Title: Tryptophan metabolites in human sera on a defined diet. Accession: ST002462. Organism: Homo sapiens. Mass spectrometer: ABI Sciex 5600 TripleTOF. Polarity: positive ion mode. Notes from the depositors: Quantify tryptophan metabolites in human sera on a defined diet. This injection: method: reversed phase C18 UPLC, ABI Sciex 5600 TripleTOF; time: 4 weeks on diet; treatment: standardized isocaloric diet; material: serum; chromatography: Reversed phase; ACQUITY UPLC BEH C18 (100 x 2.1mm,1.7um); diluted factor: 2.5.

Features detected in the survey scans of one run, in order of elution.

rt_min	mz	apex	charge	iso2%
11.31	207.160	6.8e2	-	-
11.31	53.016	3.8e2	-	-
11.31	353.236	3.6e2	-	-
11.31	209.140	2.5e2	-	-
11.31	114.981	2.4e2	-	-
11.31	392.334	2.4e2	-	-
11.31	179.162	2.3e2	-	-
11.31	293.171	2.1e2	-	-
11.31	330.240	1.2e2	-	-
11.31	342.140	1.1e2	-	-
11.31	225.138	1.0e2	-	-
11.31	275.193	6.6e1	-	-
11.35	239.153	7.8e2	-	-
11.35	117.945	6.4e2	-	-
11.35	294.276	4.6e2	-	-
11.35	143.972	3.5e2	-	-
11.35	219.128	2.5e2	-	-
11.35	317.184	2.0e2	-	-
11.35	128.081	1.9e2	-	-
11.35	336.168	1.5e2	-	-
11.35	154.105	1.4e2	-	-
11.35	138.000	1.3e2	-	-
11.39	373.316	7.7e2	-	-
11.39	389.298	7.0e2	1	-
11.39	407.338	6.2e2	-	-
11.39	367.342	5.1e2	-	-
11.39	55.011	3.1e2	-	-
11.39	269.207	2.8e2	-	-
11.39	107.094	2.5e2	-	-
11.39	367.313	2.3e2	-	-
11.39	335.277	2.2e2	-	-
11.39	371.360	1.9e2	-	-
11.39	312.288	1.8e2	-	-
11.39	135.093	1.7e2	-	-
11.39	156.981	1.5e2	-	-
11.39	269.168	1.3e2	-	-
11.39	183.121	1.3e2	-	-
11.39	197.106	1.0e2	-	-
11.39	276.263	9.5e1	-	-
11.39	363.118	7.8e1	-	-
11.39	165.107	7.3e1	-	-
11.42	158.169	7.9e2	-	-
11.42	98.969	7.2e2	-	-
11.42	343.250	5.2e2	-	-
11.42	149.038	4.8e2	-	-
11.42	186.975	4.8e2	-	-
11.42	315.175	4.7e2	-	-
11.42	397.270	4.5e2	-	-
11.42	327.119	4.3e2	-	-
11.42	235.194	4.0e2	-	-
11.42	331.249	3.5e2	-	-
11.42	315.213	3.4e2	-	-
11.42	145.968	3.0e2	-	-
11.42	167.159	2.8e2	-	-
11.42	141.001	2.8e2	-	-
11.42	384.345	2.7e2	-	-
11.42	366.185	2.7e2	-	-
11.42	142.980	2.6e2	-	-
11.42	110.070	2.1e2	-	-
11.42	393.342	2.1e2	-	-
11.42	131.980	2.0e2	-	-
11.42	351.346	2.0e2	-	-
11.42	171.097	1.9e2	-	-
11.42	409.269	1.8e2	-	-
11.42	367.217	1.7e2	-	-
11.42	223.156	1.7e2	-	-
11.42	147.129	1.5e2	-	-
11.42	110.970	1.5e2	-	-
11.42	337.202	1.4e2	-	-
11.42	94.072	1.4e2	-	-
11.42	129.080	1.4e2	-	-
11.42	125.976	1.2e2	-	-
11.42	186.168	8.4e1	-	-
11.46	433.332	6.1e2	-	-
11.46	305.193	2.3e2	-	-
11.46	281.206	2.2e2	-	-
11.46	71.934	1.8e2	-	-
11.46	411.346	1.6e2	-	-
11.46	309.168	8.5e1	-	-
11.46	381.326	8.2e1	-	-
11.50	309.204	7.8e2	-	-
11.50	253.208	7.1e2	-	-
11.50	387.283	5.8e2	-	-
11.50	97.967	4.1e2	-	-
11.50	205.145	3.8e2	-	-
11.50	265.173	3.2e2	-	-
11.50	270.311	3.0e2	-	-
11.50	172.995	2.6e2	-	-
11.50	283.212	2.2e2	-	-
11.50	295.226	2.0e2	-	-
11.50	110.018	1.6e2	-	-
11.54	427.285	5.6e2	-	-
11.54	255.240	5.5e2	-	-
11.54	287.219	1.8e2	-	-
11.54	455.319	1.3e2	-	-
11.58	123.067	2.3e2	-	-
11.58	85.947	2.0e2	-	-
11.62	376.312	4.0e2	-	-
11.62	384.291	1.2e2	-	-
11.65	431.312	5.5e2	-	-
